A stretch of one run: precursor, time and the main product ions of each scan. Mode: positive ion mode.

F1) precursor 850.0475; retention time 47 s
m/z 137.061 5; 175.985 7; 177.051 7; 198.997 5; 226.970 5; 235.140 6; 239.083 5; 244.926 6; 245.937 7; 246.923 6; 250.911 7; 317.939 5; 358.930 6; 360.087 5; 393.079 5; 433.138 6; 451.146 6; 555.128 7; 573.078 6; 675.984 7; 808.000 100; 809.010 15

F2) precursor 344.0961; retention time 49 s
m/z 85.025 9; 105.034 16; 137.062 13; 138.052 37; 139.053 11; 147.044 12; 150.091 10; 165.055 14; 166.086 10; 177.034 9; 177.052 13; 182.045 21; 259.106 12; 284.168 13; 300.128 11; 300.154 10; 301.045 13; 311.067 11; 324.128 12; 328.114 13; 342.112 19; 344.099 100

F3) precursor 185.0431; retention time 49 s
m/z 84.961 17; 97.966 17; 125.957 16; 126.010 15; 127.020 16; 127.042 16; 128.021 19; 128.054 26; 128.951 20; 131.005 25; 140.078 25; 141.957 18; 143.037 16; 144.066 16; 153.043 16; 158.999 19; 161.036 23; 168.069 27; 169.086 24; 176.083 16; 178.010 17; 185.046 100

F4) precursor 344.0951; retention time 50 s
m/z 93.069 10; 99.047 10; 116.070 10; 120.083 13; 121.026 18; 127.037 16; 138.052 88; 145.049 12; 151.037 12; 177.056 11; 182.045 66; 185.086 13; 196.993 9; 200.049 19; 222.028 11; 249.063 10; 261.028 10; 265.075 10; 297.755 9; 324.105 17; 334.695 14; 344.096 100

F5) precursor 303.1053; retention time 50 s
m/z 86.096 21; 116.071 18; 121.084 15; 122.060 11; 145.051 15; 156.065 13; 158.975 12; 164.071 15; 166.030 15; 168.072 15; 174.077 11; 181.067 11; 182.041 13; 185.125 11; 187.998 12; 193.020 13; 261.060 11; 267.088 15; 285.123 12; 286.139 15; 301.136 29; 303.107 100

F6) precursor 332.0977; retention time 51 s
m/z 105.033 100; 106.037 6; 121.027 16; 123.045 14; 127.040 4; 130.068 4; 147.028 11; 149.062 4; 151.092 5; 153.069 5; 165.038 5; 168.064 4; 193.029 5; 223.061 4; 242.025 5; 245.055 4; 251.054 5; 279.050 4; 289.088 6; 297.065 16; 298.060 4; 315.069 5

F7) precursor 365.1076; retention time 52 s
m/z 101.060 29; 119.051 13; 119.071 16; 127.039 15; 133.102 13; 144.101 12; 145.048 27; 151.116 17; 167.107 20; 171.104 14; 185.042 13; 185.063 15; 187.138 12; 203.053 19; 205.093 12; 206.043 22; 209.113 12; 231.052 14; 245.105 13; 274.086 26; 289.102 13; 365.109 100

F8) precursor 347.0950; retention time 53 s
m/z 105.033 8; 107.047 7; 113.035 11; 122.027 8; 127.038 15; 129.104 9; 167.071 7; 179.077 8; 185.083 7; 223.090 6; 243.012 7; 243.089 7; 261.095 12; 276.075 13; 289.083 7; 303.097 12; 303.123 7; 331.130 10; 345.078 13; 345.111 14; 345.147 9; 347.097 100

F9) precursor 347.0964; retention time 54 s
m/z 97.031 11; 105.033 10; 118.083 11; 136.073 14; 163.038 11; 165.052 15; 167.101 12; 175.063 10; 184.061 13; 185.106 12; 186.050 15; 188.073 16; 224.056 11; 241.118 12; 250.147 10; 261.099 12; 274.068 13; 303.110 14; 308.130 16; 311.102 16; 312.123 19; 347.098 100

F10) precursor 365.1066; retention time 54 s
m/z 83.048 18; 105.032 18; 113.060 18; 119.038 14; 127.038 29; 133.101 22; 147.044 14; 187.009 15; 187.042 14; 203.047 19; 203.152 15; 206.045 16; 211.095 15; 216.975 18; 217.042 17; 231.054 21; 231.158 20; 243.993 15; 244.009 16; 245.106 18; 295.070 18; 365.110 100

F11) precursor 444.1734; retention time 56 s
m/z 83.049 24; 84.958 12; 85.030 12; 105.035 12; 122.976 9; 127.041 14; 136.062 100; 143.116 10; 175.059 11; 178.058 16; 197.091 10; 205.098 23; 219.019 10; 229.083 12; 229.107 12; 233.080 10; 267.013 10; 282.124 18; 289.094 10; 297.061 10; 401.045 17; 444.174 93

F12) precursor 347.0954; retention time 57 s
m/z 105.036 9; 106.036 10; 121.027 18; 131.083 9; 136.078 8; 145.051 10; 151.110 11; 167.109 9; 168.038 7; 175.079 7; 185.042 10; 191.041 7; 212.108 7; 213.040 7; 215.062 8; 253.085 7; 261.095 8; 303.102 12; 329.120 13; 345.089 8; 345.148 12; 347.096 100

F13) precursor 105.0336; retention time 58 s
m/z 77.030 10; 86.060 10; 87.045 8; 95.047 23; 100.017 10; 105.036 100

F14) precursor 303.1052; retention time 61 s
m/z 83.048 8; 107.088 8; 110.069 9; 120.057 8; 121.103 6; 126.947 9; 132.962 7; 140.072 13; 143.077 9; 157.100 7; 159.112 8; 165.995 7; 181.085 6; 183.057 8; 186.103 10; 262.995 9; 280.950 6; 285.170 9; 286.061 7; 301.122 55; 301.191 12; 303.106 100

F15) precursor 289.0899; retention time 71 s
m/z 84.047 3; 85.027 2; 101.025 2; 114.102 2; 116.072 3; 127.037 3; 129.096 2; 185.167 4; 189.126 2; 193.008 2; 199.056 3; 215.055 4; 227.120 2; 230.124 2; 236.092 2; 243.050 34; 244.054 3; 245.081 2; 271.079 10; 272.170 2; 285.016 2; 289.090 100

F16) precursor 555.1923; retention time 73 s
m/z 118.063 3; 132.080 2; 146.060 24; 147.063 3; 159.090 3; 177.059 2; 188.070 92; 189.074 6; 205.097 81; 206.102 9; 215.055 3; 243.047 12; 287.074 10; 288.080 2; 289.090 100; 290.094 14; 393.078 2

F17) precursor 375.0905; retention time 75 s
m/z 86.095 8; 105.034 4; 127.038 11; 129.060 4; 147.044 41; 148.044 4; 177.054 6; 179.061 3; 188.069 4; 211.094 4; 245.064 5; 289.052 72; 290.053 5; 324.220 3; 329.122 13; 331.099 3; 342.227 4; 358.222 6; 360.240 7; 373.112 57; 373.180 11; 375.091 100

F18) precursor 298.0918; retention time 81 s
m/z 105.033 100; 106.037 10; 123.046 4; 136.063 36; 137.061 4; 147.030 2; 166.083 3; 279.133 3; 298.096 14

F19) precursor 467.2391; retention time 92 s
m/z 83.048 2; 85.030 1; 95.087 1; 97.027 2; 127.038 2; 148.075 2; 160.076 12; 161.081 2; 163.038 9; 163.062 1; 166.085 1; 174.092 1; 178.086 3; 202.085 4; 203.088 1; 220.100 6; 222.112 2; 325.093 2; 364.162 2; 465.168 1; 465.213 2; 467.240 100

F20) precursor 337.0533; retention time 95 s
m/z 85.029 5; 97.029 4; 120.079 4; 127.041 11; 142.093 5; 145.032 4; 161.102 7; 174.123 4; 176.071 100; 177.076 5; 215.027 4; 217.050 4; 222.078 5; 231.052 7; 262.072 5; 275.142 6; 290.068 6; 295.057 4; 317.063 10; 317.116 4; 335.154 5; 337.055 99

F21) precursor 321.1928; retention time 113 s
m/z 91.053 2; 105.070 3; 117.033 6; 128.117 5; 136.077 3; 145.029 30; 145.102 2; 149.060 4; 175.077 2; 177.055 100; 178.058 7; 186.091 3; 246.092 3; 247.144 3; 248.125 4; 255.115 3; 273.086 3; 290.152 2; 304.169 5; 319.126 3; 319.168 3; 321.190 50

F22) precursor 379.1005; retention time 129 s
m/z 86.100 7; 95.088 9; 112.087 7; 123.079 6; 131.087 13; 137.097 5; 147.121 6; 149.097 7; 157.138 6; 165.129 6; 175.110 6; 199.132 18; 201.164 8; 219.022 8; 226.086 9; 269.133 5; 306.692 6; 313.102 7; 335.117 11; 362.263 6; 377.226 6; 379.103 100

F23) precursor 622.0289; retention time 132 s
m/z 227.926 4; 228.909 3; 298.046 3; 313.070 13; 314.077 3; 325.069 3; 343.082 14; 344.085 3; 353.104 3; 367.081 4; 379.083 6; 381.100 3; 400.166 4; 409.090 4; 427.098 6; 445.114 9; 455.985 3; 463.123 11; 540.011 8; 607.164 5; 619.282 3; 622.030 100

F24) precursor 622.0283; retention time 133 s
m/z 177.055 4; 207.065 5; 269.934 4; 289.942 5; 313.070 8; 325.069 8; 339.085 4; 343.081 16; 344.085 5; 367.082 10; 397.096 4; 409.098 5; 427.106 5; 445.112 4; 463.125 19; 477.984 5; 540.007 12; 558.018 5; 577.152 6; 619.151 5; 620.268 4; 622.030 100

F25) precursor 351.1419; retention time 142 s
m/z 93.070 4; 102.055 4; 105.017 4; 124.076 3; 127.001 39; 127.039 4; 135.080 4; 137.135 5; 177.054 5; 189.111 3; 191.071 4; 191.142 3; 199.115 3; 207.067 5; 210.093 3; 217.054 3; 219.116 6; 247.132 100; 248.141 11; 265.140 23; 347.069 3; 351.145 90

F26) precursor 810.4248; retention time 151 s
m/z 127.040 3; 174.055 2; 177.052 3; 207.066 5; 237.135 3; 254.162 3; 332.053 10; 334.191 5; 347.076 46; 348.077 4; 348.271 2; 351.221 2; 441.179 3; 484.217 11; 485.225 3; 512.230 3; 653.167 3; 694.371 2; 782.431 3; 793.408 4; 794.429 6; 810.426 100

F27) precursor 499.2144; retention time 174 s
m/z 127.038 6; 137.060 10; 201.055 19; 207.067 9; 217.159 6; 234.068 7; 235.168 14; 251.164 9; 253.182 8; 290.057 10; 305.084 19; 325.107 9; 337.109 40; 355.118 23; 413.217 15; 453.207 9; 455.226 33; 456.228 8; 457.240 8; 496.175 7; 497.200 42; 499.217 100

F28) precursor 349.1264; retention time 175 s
m/z 83.086 5; 113.058 6; 119.051 5; 122.061 5; 126.996 5; 162.053 6; 164.070 16; 167.105 6; 169.083 7; 182.080 25; 193.122 4; 207.066 8; 219.111 5; 235.099 4; 245.114 76; 246.123 10; 247.126 4; 263.117 5; 311.083 5; 332.060 13; 347.077 18; 349.124 100

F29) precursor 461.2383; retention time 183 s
m/z 85.028 5; 127.040 10; 135.116 4; 137.133 5; 147.045 4; 159.028 4; 175.149 5; 177.167 9; 193.159 7; 195.173 11; 211.169 7; 213.186 13; 226.048 4; 231.050 6; 241.073 20; 269.068 16; 270.070 4; 287.079 45; 301.070 16; 302.103 100; 303.104 13; 461.237 21

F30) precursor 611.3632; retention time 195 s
m/z 109.101 4; 119.050 4; 123.117 4; 147.043 9; 149.132 8; 167.144 7; 175.039 21; 177.052 4; 207.066 100; 208.068 18; 289.257 5; 291.270 8; 301.071 9; 303.086 10; 307.262 8; 309.278 5; 325.277 7; 327.293 4; 343.282 4; 351.110 4; 369.119 14; 463.120 3

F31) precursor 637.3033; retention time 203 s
m/z 135.116 5; 147.044 6; 175.038 9; 177.055 9; 207.066 33; 219.103 13; 281.174 17; 316.059 23; 317.064 7; 331.082 80; 332.083 20; 389.251 11; 417.243 11; 551.307 22; 552.309 6; 593.315 55; 594.319 20; 595.315 5; 634.356 10; 635.275 5; 635.342 6; 637.303 100

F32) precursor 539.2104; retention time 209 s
m/z 85.029 3; 121.101 3; 127.037 4; 145.046 3; 149.024 5; 167.034 8; 171.118 3; 177.113 3; 207.069 6; 271.135 9; 273.063 4; 288.086 8; 325.242 3; 393.138 3; 435.164 6; 453.174 47; 454.174 9; 455.183 3; 536.150 3; 536.209 3; 537.212 6; 539.211 100

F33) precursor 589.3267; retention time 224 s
m/z 107.085 3; 109.028 3; 109.100 3; 121.104 3; 127.041 3; 161.133 3; 173.138 3; 207.066 10; 289.057 9; 303.229 4; 311.144 3; 325.272 2; 340.119 2; 369.149 4; 411.092 3; 543.316 3; 545.331 3; 546.335 2; 561.336 3; 571.319 3; 587.296 10; 589.330 100

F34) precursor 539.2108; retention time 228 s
m/z 127.039 4; 147.117 3; 233.118 3; 271.141 4; 273.063 5; 275.201 7; 288.086 13; 289.089 6; 293.212 4; 333.136 3; 391.169 4; 393.153 7; 405.115 3; 435.157 5; 453.174 78; 454.176 17; 455.177 4; 478.295 3; 536.146 5; 537.137 4; 537.232 3; 539.211 100

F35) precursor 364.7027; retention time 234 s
m/z 86.096 100; 87.101 4; 136.077 24; 138.125 4; 155.085 3; 157.097 6; 167.081 3; 167.118 3; 183.149 3; 185.093 7; 194.097 3; 195.111 6; 196.112 4; 211.144 3; 221.090 4; 224.103 5; 234.120 3; 242.115 14; 260.151 3; 321.160 4; 339.167 9; 359.171 3

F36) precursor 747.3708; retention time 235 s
m/z 207.064 12; 374.669 12; 383.676 100; 384.178 38; 384.679 10; 441.248 14; 446.237 9; 466.201 9; 496.217 22; 502.304 9; 579.288 11; 592.297 9; 609.301 28; 692.374 16; 704.372 23; 705.370 12; 720.376 16; 722.385 51; 723.384 23; 732.369 61; 733.368 14; 747.369 64

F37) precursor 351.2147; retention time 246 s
m/z 81.072 1; 90.952 1; 125.058 1; 131.047 1; 189.128 1; 244.999 1; 274.214 1; 275.199 1; 292.224 1; 294.224 1; 312.933 1; 321.040 1; 334.240 1; 336.062 1; 336.271 1; 349.197 1; 351.215 100

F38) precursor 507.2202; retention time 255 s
m/z 85.030 10; 105.017 4; 119.086 5; 137.135 6; 147.115 9; 165.094 5; 173.134 7; 175.148 5; 189.093 3; 203.047 4; 219.174 6; 221.121 3; 231.050 4; 243.211 5; 287.043 8; 289.046 5; 301.065 3; 445.225 4; 463.231 7; 464.230 4; 505.203 3; 507.220 100

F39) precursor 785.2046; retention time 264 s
m/z 381.058 25; 382.064 4; 396.083 19; 397.090 13; 398.093 3; 411.106 100; 412.111 19; 413.113 3; 782.391 3

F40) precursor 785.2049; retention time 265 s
m/z 85.029 3; 107.085 2; 151.077 3; 163.060 2; 371.686 2; 381.015 2; 381.058 19; 382.061 3; 396.084 12; 397.088 16; 398.095 3; 411.105 100; 412.111 23; 413.113 4; 739.333 2; 781.396 4; 782.388 6; 783.331 2

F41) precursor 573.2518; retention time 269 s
m/z 99.044 6; 105.019 7; 128.043 6; 145.048 7; 169.103 5; 187.151 5; 207.110 6; 209.116 5; 223.137 7; 231.104 5; 281.120 5; 304.165 6; 305.246 9; 307.269 5; 353.234 5; 367.188 6; 369.179 6; 485.215 7; 556.307 5; 562.243 6; 570.301 14; 573.248 100

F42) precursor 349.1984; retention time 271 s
m/z 109.101 4; 133.102 8; 134.032 5; 135.116 5; 157.101 5; 171.100 5; 173.123 8; 183.121 4; 195.143 5; 219.031 5; 231.074 6; 245.079 5; 246.098 5; 277.212 7; 293.215 5; 296.209 4; 322.129 4; 327.143 4; 332.054 5; 333.065 5; 347.147 8; 349.199 100

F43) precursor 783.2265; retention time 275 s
m/z 125.059 4; 177.054 3; 187.081 3; 209.079 3; 317.106 3; 331.084 4; 368.116 3; 381.058 14; 382.061 4; 395.109 34; 396.085 11; 397.084 6; 411.104 100; 412.109 21; 413.122 4; 443.278 7; 462.286 3; 469.322 3; 485.325 3; 779.390 9; 780.382 5; 781.394 7

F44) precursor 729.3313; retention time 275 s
m/z 123.114 4; 167.069 3; 175.039 4; 179.076 2; 207.066 12; 208.066 3; 223.136 5; 244.058 4; 247.085 2; 272.057 6; 331.184 2; 411.108 4; 443.313 2; 446.291 2; 463.317 2; 567.273 12; 683.353 2; 686.202 2; 727.321 3; 727.350 4; 727.403 3; 729.330 100

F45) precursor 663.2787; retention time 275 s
m/z 121.102 3; 127.038 4; 145.029 3; 151.077 3; 177.055 9; 191.107 3; 275.162 78; 276.163 22; 277.164 4; 285.124 3; 381.061 33; 382.065 5; 389.126 4; 396.083 12; 397.084 4; 411.040 4; 411.106 100; 412.108 26; 456.150 3; 602.160 3; 661.187 4; 661.320 7

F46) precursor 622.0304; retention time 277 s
m/z 134.065 2; 135.116 5; 207.065 2; 229.922 2; 247.932 2; 251.121 3; 267.940 2; 269.938 3; 275.164 19; 276.168 6; 331.965 3; 339.251 3; 345.096 5; 359.223 2; 371.267 3; 429.204 2; 443.278 3; 444.158 2; 455.987 3; 477.980 2; 540.013 4; 622.031 100

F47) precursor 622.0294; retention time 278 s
m/z 129.071 3; 131.051 4; 207.064 5; 227.926 3; 245.941 3; 247.939 2; 248.918 4; 267.942 3; 275.162 7; 287.949 4; 295.107 3; 319.073 3; 331.960 4; 339.265 3; 351.955 3; 372.294 3; 413.974 3; 455.994 6; 540.007 11; 558.015 5; 619.317 3; 622.030 100

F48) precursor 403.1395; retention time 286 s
m/z 105.034 13; 155.108 13; 159.070 9; 165.057 15; 166.061 10; 311.083 10; 321.656 9; 327.087 15; 328.083 11; 332.056 27; 333.053 18; 342.107 12; 343.030 10; 347.078 62; 348.079 20; 358.089 19; 373.090 25; 374.091 9; 375.072 100; 388.113 10; 390.105 11; 403.143 85

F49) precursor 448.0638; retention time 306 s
m/z 88.076 3; 165.976 4; 194.010 100; 195.009 9; 196.006 7; 253.047 2; 255.060 2; 281.078 44; 282.083 7; 283.069 4; 448.063 24

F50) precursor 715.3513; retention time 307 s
m/z 125.093 9; 129.102 8; 137.058 7; 146.074 6; 177.056 8; 189.163 8; 255.136 7; 317.168 10; 367.084 15; 377.069 7; 407.234 6; 425.123 19; 431.321 7; 437.159 6; 447.346 6; 451.319 8; 551.287 12; 695.316 7; 713.240 7; 713.331 44; 713.393 6; 715.351 100

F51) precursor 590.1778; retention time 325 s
m/z 175.041 5; 187.039 3; 211.075 5; 229.086 20; 248.060 22; 257.065 32; 258.070 4; 266.070 36; 267.033 10; 275.076 8; 285.045 11; 303.055 8; 362.101 17; 363.105 3; 365.108 10; 371.105 100; 372.109 16; 380.111 23; 381.113 3; 476.139 67; 477.144 16; 513.120 3

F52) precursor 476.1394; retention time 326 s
m/z 229.087 18; 230.089 2; 251.069 100; 252.071 9; 266.072 3; 269.079 16; 371.105 4

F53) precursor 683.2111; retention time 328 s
m/z 425.084 20; 426.094 6; 440.109 11; 441.111 4; 455.132 100; 456.137 26; 457.138 5

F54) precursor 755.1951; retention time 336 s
m/z 333.205 15; 334.209 6; 359.116 3; 380.087 2; 381.095 100; 382.098 22; 383.101 4; 395.112 14; 396.114 4; 397.091 12; 398.092 3

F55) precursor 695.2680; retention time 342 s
m/z 321.202 8; 323.147 41; 324.149 3; 333.203 3; 365.066 7; 366.058 2; 380.086 2; 395.110 26; 396.118 7; 397.121 4; 411.068 12; 426.093 6; 437.195 62; 438.196 19; 439.199 3; 441.118 100; 442.120 13; 650.275 2

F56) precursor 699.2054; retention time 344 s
m/z 259.097 3; 411.068 11; 412.071 2; 426.093 6; 437.194 7; 438.196 5; 441.116 100; 442.120 26; 443.123 6

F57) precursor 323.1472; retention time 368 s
m/z 89.055 1; 137.125 1; 155.029 1; 175.027 1; 195.122 2; 198.107 1; 199.066 2; 199.176 2; 227.057 7; 233.153 1; 239.158 1; 242.079 2; 255.052 14; 256.054 3; 270.033 1; 270.077 44; 271.082 2; 282.064 1; 291.112 1; 313.087 2; 321.200 4; 323.148 100

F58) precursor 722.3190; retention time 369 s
m/z 335.216 9; 338.142 4; 411.103 4; 434.172 5; 447.181 8; 448.190 5; 449.206 7; 462.194 8; 463.214 11; 471.121 6; 477.225 7; 521.217 15; 522.221 7; 535.229 9; 549.247 13; 550.243 6; 580.232 6; 609.271 76; 610.272 28; 611.275 9; 720.530 4; 722.320 100

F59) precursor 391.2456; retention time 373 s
m/z 169.012 4; 197.008 6; 285.074 3; 288.064 3; 313.071 7; 316.054 4; 328.096 4; 330.075 3; 331.082 15; 332.087 4; 341.066 14; 342.066 4; 343.045 3; 356.089 13; 359.077 42; 360.079 7; 361.085 6; 373.092 5; 374.099 11; 389.123 100; 389.230 4; 391.247 45

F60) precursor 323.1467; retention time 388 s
m/z 83.080 2; 87.021 1; 123.037 2; 125.062 2; 143.089 1; 145.045 2; 199.152 2; 219.018 1; 221.147 1; 230.172 1; 233.139 9; 234.145 3; 235.135 2; 241.001 1; 267.229 1; 281.075 3; 305.266 1; 312.116 2; 321.139 1; 321.203 12; 321.243 3; 323.149 100

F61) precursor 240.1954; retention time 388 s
m/z 81.069 7; 85.068 5; 85.101 4; 85.969 5; 89.054 4; 91.053 4; 96.079 5; 99.082 16; 107.082 6; 123.039 3; 135.118 72; 137.130 4; 141.068 5; 153.147 4; 156.098 3; 165.128 3; 174.905 5; 186.999 4; 194.155 5; 209.123 3; 227.068 5; 240.197 100

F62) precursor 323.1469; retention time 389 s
m/z 115.077 2; 124.989 2; 125.101 2; 135.120 2; 147.112 2; 176.085 2; 180.111 3; 192.143 2; 233.110 2; 233.139 18; 250.122 2; 261.192 2; 266.178 2; 281.079 3; 282.080 2; 283.118 2; 286.103 2; 299.096 2; 321.125 3; 321.165 2; 321.205 60; 323.146 100

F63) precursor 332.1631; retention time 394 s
m/z 79.054 25; 145.099 17; 151.037 21; 167.074 22; 177.095 18; 183.110 18; 197.038 22; 215.031 18; 223.130 18; 230.023 18; 236.998 23; 245.118 34; 246.112 18; 251.061 19; 269.149 24; 277.100 23; 278.999 18; 298.100 18; 303.203 19; 315.202 18; 323.942 29; 332.167 100

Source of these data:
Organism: Citrus sinensis
Acquired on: maXis 4G
Preparation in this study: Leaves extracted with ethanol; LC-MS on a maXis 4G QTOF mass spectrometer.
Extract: ethanol
Method: maXis 4G LC-MS
Material: leaf
Dataset: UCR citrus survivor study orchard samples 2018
